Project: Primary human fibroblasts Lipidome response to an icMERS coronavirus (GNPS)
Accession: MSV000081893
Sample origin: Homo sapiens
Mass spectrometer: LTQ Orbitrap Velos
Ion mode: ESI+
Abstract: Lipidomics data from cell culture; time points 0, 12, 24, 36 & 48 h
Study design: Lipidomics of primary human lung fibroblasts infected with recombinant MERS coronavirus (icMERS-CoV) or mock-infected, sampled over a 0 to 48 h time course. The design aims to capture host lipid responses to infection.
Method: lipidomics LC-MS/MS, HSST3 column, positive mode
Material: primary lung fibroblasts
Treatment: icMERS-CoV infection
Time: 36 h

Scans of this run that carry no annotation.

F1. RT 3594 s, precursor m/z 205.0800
(188.1422,74)
(187.1810,999)
(178.0370,81)
(175.0818,46)
(173.1551,40)
(167.0060,98)
(164.0599,390)
(149.0874,535)
(145.1481,143)
(144.1538,58)
(142.9843,54)
(131.0857,181)
(128.8284,52)
(126.9579,37)
(123.0806,52)
(122.1202,38)
(109.1316,107)
(99.0751,85)
(93.8986,44)
(93.0967,53)
(87.0740,74)
(52.9132,44)

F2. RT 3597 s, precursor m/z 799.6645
(782.7802,26)
(781.8347,535)
(780.3933,26)
(766.6509,34)
(756.6919,121)
(753.8231,32)
(751.8180,24)
(741.5500,27)
(740.5947,425)
(739.7534,134)
(712.6626,25)
(711.7908,60)
(701.8722,22)
(675.7212,28)
(659.8508,24)
(658.7411,333)
(616.8717,31)
(593.0848,22)
(547.4688,41)
(417.4790,22)
(184.8252,32)
(183.9929,999)

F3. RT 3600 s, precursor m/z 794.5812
(777.7778,21)
(776.8114,184)
(759.8713,25)
(759.2424,30)
(751.6985,508)
(751.0708,27)
(741.5594,25)
(736.5500,72)
(735.6442,940)
(720.9032,33)
(671.8511,46)
(653.6594,999)
(651.9999,30)
(632.9092,54)
(614.7621,41)
(611.6857,28)
(605.8141,28)
(526.4880,60)
(510.4395,37)
(496.6983,22)
(407.4535,26)
(184.0360,287)

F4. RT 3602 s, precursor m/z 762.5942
(744.8345,20)
(638.8273,35)
(577.6347,105)
(184.8487,79)
(184.0598,999)

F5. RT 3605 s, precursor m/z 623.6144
(615.5992,26)
(606.7749,36)
(605.6294,221)
(587.6638,39)
(570.8885,21)
(567.4385,197)
(565.6555,999)
(563.5568,50)
(547.4710,27)
(453.4209,21)

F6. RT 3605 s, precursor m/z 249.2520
(132.1378,999)
(118.1223,371)

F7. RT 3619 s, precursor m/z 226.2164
(209.2408,155)
(208.2448,343)
(184.2002,67)
(180.1849,38)
(169.2043,48)
(168.0294,76)
(167.2114,999)
(166.1869,562)
(141.1240,235)
(136.1367,25)

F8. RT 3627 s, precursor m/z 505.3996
(497.5255,143)
(496.8864,340)
(489.3503,38)
(488.5321,103)
(487.4649,999)
(463.4673,51)
(459.5198,56)
(447.4711,90)
(445.3471,153)
(443.4746,33)
(431.4372,93)
(428.3925,35)
(420.1252,51)
(418.1878,49)
(417.3027,92)
(343.2974,39)
(297.2774,32)
(283.1361,75)
(281.2247,69)
(253.1482,37)
(223.1355,48)
(151.1611,42)

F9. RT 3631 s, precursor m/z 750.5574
(626.5840,60)
(527.9844,53)
(467.9305,47)
(435.7214,42)
(411.0005,44)
(387.2878,133)
(385.7245,42)
(361.2697,67)
(302.2096,52)
(194.1180,43)
(186.0769,144)
(185.0760,230)
(184.0727,999)
(180.1876,49)
(146.9810,93)
(124.9984,45)
(122.1592,56)
(120.9660,58)
(106.1400,46)
(100.0653,56)
(97.9633,41)
(95.0851,83)

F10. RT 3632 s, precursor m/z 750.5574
(733.7949,253)
(732.7058,999)
(731.9385,156)
(715.8350,265)
(715.0333,123)
(707.6293,428)
(703.7695,134)
(692.7089,238)
(690.7650,256)
(688.9136,112)
(665.3676,103)
(663.5668,156)
(626.7367,569)
(609.6627,289)
(607.6836,127)
(527.3041,102)
(508.3560,125)
(392.3340,390)
(390.3666,714)
(387.3921,346)
(364.2512,845)
(184.0611,157)

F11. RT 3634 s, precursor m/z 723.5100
(597.2923,70)
(540.2104,75)
(521.4733,55)
(496.2734,155)
(495.2627,133)
(420.9702,71)
(401.1822,56)
(321.9084,56)
(301.0479,66)
(291.2325,65)
(247.2050,81)
(215.0760,53)
(186.0778,144)
(185.0765,257)
(184.0727,999)
(181.0838,99)
(146.9814,340)
(133.0851,122)
(123.1162,81)
(123.0792,80)
(95.0855,74)

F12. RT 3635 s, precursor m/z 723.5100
(706.6969,999)
(705.7372,956)
(705.0107,286)
(688.7517,135)
(687.6246,142)
(667.7216,103)
(665.7069,185)
(664.5897,590)
(663.6819,253)
(662.6793,111)
(661.3761,78)
(649.3645,86)
(638.4573,110)
(625.7117,291)
(609.2293,119)
(600.7202,89)
(599.5833,708)
(577.7014,101)
(575.7268,87)
(538.4377,100)
(465.4266,89)
(184.1010,90)

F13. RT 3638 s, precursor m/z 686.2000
(431.0854,440)
(430.0880,200)
(429.0876,237)
(361.0247,999)
(360.0277,557)
(359.0273,952)
(357.0666,586)
(356.0692,311)
(355.0687,522)
(343.0148,442)
(342.0171,251)
(341.0164,422)
(299.0609,207)
(285.0088,250)
(239.0939,293)
(227.0387,145)
(225.0423,432)
(223.0782,149)
(222.0838,147)
(221.0835,437)
(167.0548,143)
(149.0444,505)

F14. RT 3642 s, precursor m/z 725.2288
(708.6471,123)
(707.7878,999)
(706.7216,347)
(682.7163,86)
(681.6454,283)
(667.7170,123)
(666.6332,397)
(665.8209,191)
(664.7297,130)
(649.5143,164)
(627.7542,711)
(626.8372,92)
(609.8591,78)
(608.7992,849)
(605.6868,231)
(601.6740,538)
(600.7054,345)
(581.6978,77)
(468.5334,114)
(365.3899,104)
(364.2728,357)
(362.3937,97)

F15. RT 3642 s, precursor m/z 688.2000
(363.0227,411)
(362.0255,438)
(361.0252,999)
(360.0279,376)
(359.0287,345)
(357.0665,269)
(345.0134,187)
(344.0151,182)
(343.0149,481)
(301.0582,227)
(287.0063,345)
(285.0088,202)
(241.0906,213)
(239.0943,230)
(227.0385,337)
(226.0422,173)
(225.0426,383)
(223.0794,259)
(221.0836,304)
(167.0550,197)
(151.0409,242)
(149.0445,646)

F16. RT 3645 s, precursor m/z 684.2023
(489.0550,23)
(475.0023,62)
(429.0881,362)
(418.9947,73)
(415.0357,29)
(400.9841,107)
(359.0280,999)
(355.0695,599)
(341.0173,499)
(299.0613,176)
(295.1028,31)
(285.0092,215)
(281.0508,101)
(266.9985,25)
(239.0944,211)
(225.0425,311)
(223.0631,64)
(221.0839,333)
(167.0552,83)
(149.0446,276)

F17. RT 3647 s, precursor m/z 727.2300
(710.7937,198)
(709.8098,899)
(708.8353,380)
(684.7312,537)
(683.5966,999)
(681.9019,106)
(669.6454,231)
(668.7198,201)
(667.6869,357)
(666.7495,118)
(664.7676,85)
(641.7593,85)
(639.7277,113)
(629.7584,200)
(628.6405,368)
(610.9097,117)
(609.8663,631)
(608.8010,93)
(603.6043,154)
(602.7139,129)
(563.6994,76)
(414.4206,167)

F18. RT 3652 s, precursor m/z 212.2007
(196.0141,89)
(195.1985,295)
(194.1642,550)
(184.1326,64)
(178.1776,30)
(177.2050,89)
(170.1875,227)
(169.1920,65)
(154.1254,147)
(153.1995,621)
(152.1852,656)
(143.1294,31)
(141.0990,463)
(140.1598,82)
(138.0213,42)
(136.0504,113)
(127.1443,129)
(124.1433,64)
(123.1212,78)
(110.0477,51)
(86.1145,999)
(72.0531,399)

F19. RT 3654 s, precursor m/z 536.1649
(503.1059,29)
(415.0355,452)
(359.0276,164)
(355.0686,22)
(344.9752,209)
(341.0169,80)
(326.9649,43)
(299.0610,999)
(281.0504,581)
(239.0942,65)
(225.0421,35)
(223.0629,100)
(221.0836,104)
(167.0550,165)
(149.0445,487)
(147.0653,25)

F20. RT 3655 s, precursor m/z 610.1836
(591.6629,22)
(489.0551,23)
(418.9946,72)
(415.0358,91)
(400.9840,112)
(355.0692,999)
(344.9760,43)
(299.0612,216)
(285.0091,299)
(283.2630,28)
(281.0507,121)
(266.9983,29)
(239.0943,155)
(225.0425,27)
(221.0838,248)
(167.0549,49)
(149.0446,157)

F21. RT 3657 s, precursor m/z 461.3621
(452.9284,54)
(444.3438,113)
(443.2907,317)
(405.3918,23)
(403.2443,44)
(401.3152,49)
(387.2542,37)
(376.1752,45)
(321.2758,319)
(307.2021,371)
(303.1964,872)
(301.9390,40)
(289.1101,999)
(269.2041,32)
(255.1449,61)
(253.2643,28)
(155.0538,519)
(148.9947,130)
(141.0145,565)
(99.0685,287)
(85.0959,136)
(83.0706,26)

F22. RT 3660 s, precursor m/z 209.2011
(191.0993,999)
(178.9982,27)
(173.1976,29)
(168.0539,33)
(167.0645,174)
(166.1182,35)
(165.1756,20)
(153.1554,141)
(152.1305,80)
(151.0959,81)
(149.0003,466)
(137.1431,30)
(135.1628,63)
(123.0362,24)
(113.1217,52)
(98.8814,24)

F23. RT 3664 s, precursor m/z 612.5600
(595.6345,339)
(594.8201,180)
(594.0358,26)
(580.2607,27)
(579.2635,52)
(577.5976,243)
(373.1718,51)
(372.1614,23)
(371.1220,45)
(358.1679,152)
(357.1080,999)
(356.1127,423)
(355.0928,505)
(339.3380,254)
(313.2857,260)
(284.2499,20)
(283.1578,45)
(282.1230,30)
(281.0402,46)
(264.2932,98)
(223.1099,27)
(221.1533,42)

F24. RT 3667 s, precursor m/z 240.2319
(223.2294,162)
(222.1538,202)
(198.1328,34)
(181.1602,999)
(179.9838,137)
(169.1867,32)
(164.1884,145)
(155.1402,69)
(152.1206,22)
(141.0282,96)
(136.1530,40)
(123.1607,28)
(100.0968,275)

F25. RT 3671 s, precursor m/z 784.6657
(725.5032,51)
(601.5122,156)
(579.5311,138)
(577.5208,22)
(309.2765,25)
(264.2680,23)
(207.9973,78)
(184.0726,999)
(146.9812,300)

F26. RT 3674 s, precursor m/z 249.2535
(132.1379,999)
(118.1224,370)

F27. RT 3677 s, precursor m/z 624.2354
(369.1208,149)
(359.0277,40)
(355.0692,84)
(341.0176,26)
(313.1130,86)
(299.0608,392)
(295.1021,478)
(285.0089,20)
(281.0503,228)
(239.0940,691)
(227.0209,39)
(225.0421,879)
(221.0835,999)
(209.0111,37)
(207.0314,52)
(167.0548,171)
(149.0444,527)
(147.0652,24)

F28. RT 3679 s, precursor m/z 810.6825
(810.6808,40)
(751.5923,241)
(751.4785,76)
(750.5743,24)
(627.5904,732)
(627.5235,410)
(626.5809,126)
(605.5468,322)
(467.2517,38)
(265.2526,20)
(207.9972,51)
(184.0727,999)
(146.9812,886)
(124.9993,29)

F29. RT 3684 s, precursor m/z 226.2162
(210.0826,23)
(209.2234,146)
(208.2008,199)
(180.2343,32)
(167.2047,999)
(166.1179,525)
(150.1325,223)
(122.9564,109)
(100.1181,174)

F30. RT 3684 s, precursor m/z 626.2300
(371.1169,85)
(301.0583,224)
(300.0611,89)
(299.0605,293)
(297.0995,250)
(296.1040,129)
(295.1025,322)
(283.2622,78)
(283.0472,131)
(281.0505,107)
(241.0905,237)
(240.0946,190)
(239.0940,639)
(227.0380,292)
(226.0424,216)
(225.0422,870)
(223.0801,368)
(222.0842,327)
(221.0835,999)
(167.0550,212)
(151.0410,129)
(149.0444,636)

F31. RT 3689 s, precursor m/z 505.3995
(496.8004,229)
(488.5010,98)
(487.5359,999)
(455.5595,46)
(449.5420,45)
(447.3999,57)
(445.4276,91)
(443.4784,45)
(435.3812,47)
(431.3633,81)
(417.2406,65)
(393.2114,49)
(391.3722,60)
(375.4110,77)
(371.4319,50)
(349.4055,39)
(343.1041,44)
(329.1621,37)
(296.9419,42)
(283.0444,87)
(281.1026,59)
(221.1578,38)

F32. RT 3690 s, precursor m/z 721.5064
(711.9213,67)
(704.8295,217)
(703.8408,813)
(702.7518,332)
(687.8157,66)
(686.8494,143)
(685.7397,68)
(664.3502,68)
(663.6034,99)
(662.6324,79)
(661.7094,124)
(660.9221,105)
(647.8046,63)
(645.9386,89)
(606.8642,143)
(597.6775,77)
(580.5898,231)
(575.6569,71)
(537.5402,73)
(533.5308,90)
(185.1645,148)
(184.0847,999)

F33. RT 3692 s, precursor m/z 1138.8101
(1121.1498,999)
(1081.1744,146)
(1078.4697,276)
(1076.9883,153)
(1065.2249,331)
(1061.0792,297)
(1050.8855,180)
(1043.6064,143)
(1025.4802,173)
(994.7617,139)
(952.2831,278)
(949.1348,127)
(897.1660,121)
(839.0437,196)
(809.9408,131)
(793.9594,205)
(775.1227,172)
(716.9574,130)
(652.8119,195)
(538.7057,184)
(528.0443,145)
(479.4767,154)

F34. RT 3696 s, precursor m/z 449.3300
(433.2504,146)
(432.3046,138)
(431.2981,999)
(414.3802,98)
(413.4040,133)
(391.4054,116)
(389.4125,171)
(361.2833,64)
(347.3226,61)
(335.3707,56)
(309.2057,250)
(308.2914,317)
(307.2362,80)
(291.1872,864)
(290.1850,829)
(289.0720,422)
(151.1783,84)
(142.1085,329)
(141.0870,614)
(99.0358,97)
(86.1049,83)
(85.0897,149)

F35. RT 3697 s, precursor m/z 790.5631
(773.7317,34)
(772.8146,62)
(771.8542,34)
(649.6913,30)
(605.6498,999)
(186.0791,24)
(184.9790,86)
(184.0266,351)

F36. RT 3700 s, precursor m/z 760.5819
(743.7283,40)
(742.7927,81)
(619.7208,51)
(505.2751,69)
(504.4015,48)
(503.1862,32)
(431.1628,28)
(283.0447,39)
(281.9861,26)
(281.0108,56)
(184.8109,28)
(184.0250,999)

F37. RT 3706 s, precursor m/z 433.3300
(322.9161,28)
(320.9186,49)
(212.9472,26)
(210.9492,256)
(208.9522,201)
(149.0228,48)
(98.9840,999)

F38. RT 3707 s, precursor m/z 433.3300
(416.3713,249)
(415.3941,391)
(375.2497,45)
(373.3104,48)
(359.2544,34)
(345.0692,57)
(323.8882,72)
(322.9254,835)
(321.7428,140)
(320.9016,999)
(318.9991,109)
(307.2298,202)
(293.2363,137)
(289.1629,538)
(275.1089,798)
(210.9933,104)
(208.9648,88)
(149.0079,83)
(141.1315,324)
(127.0846,382)
(99.0974,84)
(85.0551,180)

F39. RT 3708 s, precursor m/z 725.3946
(708.4862,457)
(707.7292,160)
(351.4178,999)
(340.0305,200)
(333.3988,271)

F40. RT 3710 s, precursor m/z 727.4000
(710.5168,687)
(709.7662,643)
(708.8098,356)
(707.8286,43)
(683.6788,93)
(669.7042,125)
(668.6681,75)
(667.6091,89)
(639.7117,34)
(629.6769,69)
(628.7767,110)
(609.8728,79)
(597.3405,28)
(453.5464,102)
(353.4283,463)
(352.4287,729)
(351.4224,999)
(342.0716,266)
(341.1138,117)
(340.1393,183)
(334.3726,194)
(333.4148,287)

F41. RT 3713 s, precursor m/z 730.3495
(713.7372,53)
(712.7654,334)
(711.8002,217)
(669.7831,36)
(392.9226,49)
(392.3008,999)
(364.1119,34)
(339.3160,278)

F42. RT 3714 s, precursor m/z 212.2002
(195.8951,70)
(195.1829,388)
(194.2282,611)
(185.0063,44)
(178.9291,30)
(171.0731,39)
(170.2118,136)
(155.1877,54)
(153.1448,325)
(152.1324,552)
(147.9314,35)
(142.0824,69)
(141.1317,324)
(138.1074,41)
(136.1209,105)
(127.1179,138)
(123.1475,77)
(122.1076,40)
(114.1269,34)
(113.1183,50)
(86.0861,999)
(72.1018,441)

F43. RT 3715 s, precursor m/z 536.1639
(503.1056,32)
(415.0353,446)
(359.0274,152)
(355.0680,22)
(344.9753,212)
(341.0168,81)
(326.9643,41)
(299.0609,999)
(281.0504,575)
(239.0940,70)
(225.0421,36)
(223.0627,103)
(221.0835,99)
(167.0549,153)
(149.0444,503)
(147.0652,24)

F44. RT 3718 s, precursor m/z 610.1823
(591.6626,27)
(418.9945,84)
(415.0355,103)
(400.9840,120)
(373.0794,21)
(355.0691,999)
(353.3974,25)
(344.9757,62)
(299.0611,256)
(285.0091,352)
(283.2629,30)
(281.0505,137)
(266.9981,39)
(262.2523,62)
(239.0942,179)
(225.0423,28)
(221.0837,283)
(167.0550,62)
(149.0445,183)

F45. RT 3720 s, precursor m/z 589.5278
(573.4897,41)
(572.5995,184)
(571.5734,999)
(557.6143,39)
(554.4891,53)
(553.6908,134)
(544.0018,57)
(531.5078,55)
(530.5562,45)
(529.6715,184)
(515.3325,79)
(513.6545,47)
(504.3091,40)
(503.4412,47)
(501.4775,57)
(493.2701,43)
(459.3271,44)
(401.3885,40)
(383.3727,51)
(357.2114,40)
(321.3889,42)
(277.2034,73)

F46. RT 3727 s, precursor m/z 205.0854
(202.2318,46)
(187.9435,209)
(187.1353,999)
(177.1874,420)
(169.0994,59)
(164.0197,689)
(161.1765,227)
(159.1405,212)
(149.0707,721)
(145.1101,448)
(144.0744,114)
(131.0265,55)
(127.0947,52)
(117.0959,85)
(109.0386,245)
(107.9386,60)
(72.9058,54)

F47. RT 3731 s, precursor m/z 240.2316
(223.2802,85)
(222.2478,153)
(182.1049,60)
(181.1704,999)
(164.1977,146)
(141.1529,74)
(123.1513,34)
(100.1325,354)

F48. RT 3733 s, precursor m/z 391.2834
(373.3330,38)
(279.1395,999)
(261.0482,195)
(166.9654,187)
(148.9928,873)
(113.0469,265)

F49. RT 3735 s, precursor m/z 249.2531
(132.1378,999)
(118.1223,359)

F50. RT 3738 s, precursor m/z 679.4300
(662.6133,132)
(661.7183,187)
(660.9031,55)
(624.0723,26)
(623.4376,999)
(619.7491,24)
(567.4025,261)

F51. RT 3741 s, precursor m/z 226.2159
(209.1524,140)
(208.1945,194)
(194.2046,20)
(169.2033,44)
(168.0064,21)
(167.1628,999)
(166.1269,626)
(150.1865,256)
(141.1171,252)
(138.1766,41)
(128.1372,31)

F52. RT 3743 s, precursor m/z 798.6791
(781.7867,149)
(780.9021,898)
(765.7651,257)
(764.1884,47)
(755.6382,203)
(753.0029,82)
(740.7197,68)
(739.7642,999)
(739.1327,313)
(735.5762,34)
(711.6603,33)
(708.9583,35)
(700.8958,42)
(686.5199,47)
(657.6696,225)
(656.7476,48)
(618.8324,61)
(615.6050,36)
(613.7823,33)
(593.6451,44)
(396.7149,35)
(184.1613,292)

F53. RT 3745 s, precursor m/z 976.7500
(959.9656,120)
(958.9779,999)
(958.2726,109)
(941.9681,31)
(940.9375,23)
(920.4490,21)
(919.1489,24)
(918.0980,24)
(916.9012,50)
(914.8694,25)
(898.8434,21)
(892.9498,23)
(891.7941,41)
(836.8188,20)
(827.7139,22)
(826.7861,46)
(810.9150,41)
(652.7849,55)
(651.9033,45)
(634.7769,236)
(633.8073,112)
(632.8939,79)

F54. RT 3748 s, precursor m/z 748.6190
(731.8215,100)
(730.7612,283)
(713.8518,22)
(690.8523,28)
(688.6906,48)
(650.7347,31)
(607.7172,156)
(385.3966,25)
(364.4025,56)
(184.1050,999)

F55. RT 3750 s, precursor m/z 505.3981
(497.0144,213)
(489.1957,89)
(488.4573,226)
(487.5811,999)
(469.4947,88)
(447.4976,189)
(445.4566,105)
(441.4508,88)
(431.3865,106)
(428.3024,102)
(421.4758,90)
(420.4864,88)
(417.2543,142)
(407.4761,95)
(385.3892,66)
(363.2069,64)
(361.4096,63)
(357.2707,63)
(299.2177,65)
(283.1314,214)
(281.0777,152)
(109.1190,85)

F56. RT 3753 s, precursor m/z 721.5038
(704.7988,377)
(703.7910,999)
(702.9103,436)
(691.5549,69)
(686.8844,163)
(685.8126,266)
(677.5751,102)
(673.6029,68)
(668.8665,68)
(663.1885,136)
(661.6304,326)
(660.9634,131)
(659.7822,81)
(647.7446,158)
(623.6820,93)
(606.7236,249)
(597.5743,135)
(591.4742,101)
(580.7579,211)
(579.7227,100)
(493.1111,72)
(184.0501,655)

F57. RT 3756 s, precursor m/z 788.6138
(770.8262,139)
(769.8489,54)
(603.6152,151)
(185.0163,36)
(184.0323,999)

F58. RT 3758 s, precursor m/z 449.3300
(433.2461,122)
(432.3387,254)
(431.4704,730)
(430.8622,95)
(413.4830,92)
(406.4393,66)
(405.3178,60)
(403.4794,94)
(391.3657,132)
(389.3697,99)
(387.4313,66)
(375.2260,70)
(355.8166,66)
(309.2295,317)
(308.2985,207)
(307.3119,137)
(291.2151,739)
(290.1774,999)
(289.1801,448)
(143.1330,102)
(142.1359,473)
(141.0909,698)

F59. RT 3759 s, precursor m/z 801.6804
(784.7645,21)
(783.8357,564)
(765.8479,41)
(758.8311,34)
(743.8243,35)
(742.7362,59)
(741.9231,131)
(739.7542,30)
(727.7699,28)
(713.8130,28)
(660.8243,247)
(184.8567,40)
(184.0595,999)

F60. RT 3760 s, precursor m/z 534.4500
(518.5409,89)
(517.4498,696)
(516.5293,999)
(515.5253,106)
(506.6090,62)
(499.4199,122)
(492.5389,123)
(490.8815,62)
(477.5227,93)
(476.5035,167)
(475.4367,92)
(474.4262,178)
(459.7595,124)
(457.4398,62)
(449.1049,146)
(439.4927,68)
(433.0430,70)
(394.4801,77)
(385.3076,106)
(371.2826,57)
(296.2861,69)
(263.2838,90)

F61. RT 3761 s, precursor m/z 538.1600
(417.0331,646)
(416.0333,131)
(361.0244,207)
(346.9731,273)
(344.9727,105)
(343.0157,97)
(301.0580,943)
(300.0607,370)
(299.3047,388)
(299.0606,813)
(283.2814,118)
(283.0475,536)
(282.2782,999)
(282.0501,197)
(281.2940,245)
(281.0503,533)
(254.2466,109)
(223.0654,100)
(221.0836,98)
(167.0547,244)
(151.0408,194)
(149.0443,782)

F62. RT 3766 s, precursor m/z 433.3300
(320.9182,36)
(212.9472,20)
(210.9491,250)
(208.9522,180)
(149.0228,46)
(98.9839,999)

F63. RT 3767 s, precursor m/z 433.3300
(416.3094,215)
(415.4402,298)
(397.4482,62)
(375.3073,35)
(373.3947,47)
(359.3177,31)
(345.2328,47)
(324.0686,48)
(323.0608,727)
(322.0106,108)
(320.9842,999)
(319.1049,132)
(307.2404,134)
(303.3728,27)
(293.1503,150)
(289.1700,629)
(275.1402,676)
(210.9960,124)
(208.9896,101)
(149.0569,108)
(141.1532,401)
(127.0531,260)
